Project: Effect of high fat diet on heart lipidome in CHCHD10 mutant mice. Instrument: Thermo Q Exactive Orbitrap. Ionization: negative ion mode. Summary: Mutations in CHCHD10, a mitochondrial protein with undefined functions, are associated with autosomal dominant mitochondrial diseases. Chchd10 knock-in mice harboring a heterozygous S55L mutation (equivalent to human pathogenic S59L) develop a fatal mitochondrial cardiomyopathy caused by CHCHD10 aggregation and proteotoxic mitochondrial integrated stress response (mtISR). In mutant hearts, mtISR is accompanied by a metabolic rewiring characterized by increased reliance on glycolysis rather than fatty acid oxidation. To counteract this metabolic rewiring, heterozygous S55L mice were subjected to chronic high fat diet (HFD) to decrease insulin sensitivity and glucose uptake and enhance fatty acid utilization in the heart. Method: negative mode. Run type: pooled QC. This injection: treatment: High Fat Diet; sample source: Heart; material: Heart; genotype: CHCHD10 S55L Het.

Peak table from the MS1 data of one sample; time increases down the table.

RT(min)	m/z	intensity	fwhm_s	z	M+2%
19.99	1590.1800	1.8e5	6	1	-
19.99	1504.1113	1.6e5	6	1	86
19.99	1561.2049	1.6e5	8	-	-
19.99	1572.1359	1.5e5	9	1	-
19.99	789.5448	1.4e5	25	-	-
19.99	968.5827	1.3e5	11	-	-
19.99	689.0064	8.8e4	16	-	-
20.02	622.5420	9.7e5	9	1	-
20.02	1554.1258	4.5e5	9	1	60
20.02	861.5422	3.9e5	9	-	-
20.02	835.5314	2.5e5	19	-	-
20.02	766.5714	2.5e5	14	-	-
20.02	1217.7822	1.6e5	11	-	-
20.02	612.5136	1.5e5	8	-	-
20.02	1528.1139	1.4e5	8	-	-
20.02	249.9777	1.1e5	11	-	-
20.05	639.5317	4.1e5	11	1	-
20.05	584.5262	3.4e5	8	1	-
20.05	1247.3085	2.8e5	9	1	-
20.05	1199.7932	2.4e5	9	1	-
20.05	790.5736	2.4e5	17	1	-
20.05	786.5270	2.2e5	13	1	-
20.05	918.6604	1.7e5	9	-	-
20.05	715.5764	1.7e5	11	1	-
20.05	840.5582	1.5e5	10	-	-
20.05	777.6379	1.4e5	6	-	-
20.05	906.5185	1.4e5	8	-	-
20.05	767.6060	1.1e5	11	-	-
20.05	768.6115	9.5e4	8	-	-
20.07	782.5704	2.9e5	11	1	-
20.07	1544.1034	2.6e5	13	1	-
20.07	1529.2037	1.7e5	6	-	-
20.07	932.6433	1.5e5	11	-	-
20.07	1265.2991	1.1e5	8	-	-
20.07	601.5168	1.1e5	8	-	-
20.10	744.4997	6.2e5	10	1	-
20.10	1532.1614	6.1e5	11	1	40
20.10	1237.7630	3.4e5	20	1	-
20.10	874.5099	3.3e5	9	1	-
20.10	842.5322	3.1e5	17	1	-
20.10	1498.1173	2.7e5	10	1	-
20.10	1559.1827	2.6e5	11	-	-
20.10	1496.1064	2.1e5	13	1	-
20.10	892.4847	2.0e5	11	-	-
20.10	1464.0993	1.9e5	6	1	38
20.10	1539.1193	1.8e5	17	-	-
20.10	1520.1052	1.8e5	13	1	-
20.10	1488.0986	1.7e5	8	1	-
20.10	1558.1752	1.6e5	19	-	-
20.10	744.0127	1.4e5	10	-	-
20.10	1503.1863	1.3e5	6	1	-
20.10	1034.7371	1.3e5	8	1	-
20.10	767.5756	1.1e5	13	-	-
20.10	824.6189	1.1e5	17	-	-
20.10	271.0456	9.7e4	19	-	-
20.10	889.4820	9.6e4	8	-	-
20.13	807.5499	8.3e5	11	1	14
20.13	1161.7359	6.5e5	19	1	26
20.13	1512.0988	5.8e5	10	1	44
20.13	908.6385	4.0e5	11	1	-
20.13	1540.1270	3.7e5	9	1	39
20.13	880.5301	3.3e5	13	1	-
20.13	828.5183	3.3e5	13	-	-
20.13	802.5139	2.2e5	13	1	35
20.13	844.4816	2.0e5	11	1	-
20.13	820.5478	1.5e5	28	1	-
20.13	931.4894	1.3e5	9	1	-
20.13	283.2639	8.2e4	20	-	-
20.15	868.6445	6.6e5	11	1	-
20.15	829.5337	5.2e5	14	1	-
20.15	892.6411	2.6e5	11	1	-
20.15	931.6388	2.3e5	11	-	-
20.15	976.6967	1.8e5	9	1	-
20.15	1178.7811	1.7e5	11	1	-
20.15	1008.7241	1.5e5	8	-	-
20.15	688.5287	1.4e5	8	-	-
20.15	741.5939	8.4e4	6	-	-
20.18	714.5457	5.9e5	11	1	14
20.18	760.5665	2.4e5	6	1	-
20.18	1543.2211	1.5e5	14	-	-
20.18	289.0563	1.2e5	33	-	-
20.18	890.6402	1.0e5	9	-	-
20.18	1545.2220	9.1e4	11	-	-
20.18	944.6776	8.7e4	6	-	-
20.21	1516.1304	2.9e5	8	1	-
20.23	1586.9519	5.2e5	11	1	50
20.23	1152.7633	3.8e5	9	1	22
20.23	914.6101	2.4e5	11	1	-
20.23	820.6139	2.1e5	8	-	-
20.23	863.6136	1.6e5	11	1	-
20.23	855.5479	1.4e5	11	-	-
20.23	952.6273	1.0e5	8	-	-
20.23	1401.8804	9.2e4	11	-	-
20.23	836.5915	8.9e4	8	-	-
20.26	857.6754	7.9e5	11	1	14
20.26	698.5503	4.1e5	9	1	23
20.26	1369.8581	2.9e5	9	1	43
20.26	866.6283	1.5e5	11	1	-
20.28	816.6131	6.8e5	12	-	-
20.28	838.5594	6.4e5	14	1	-
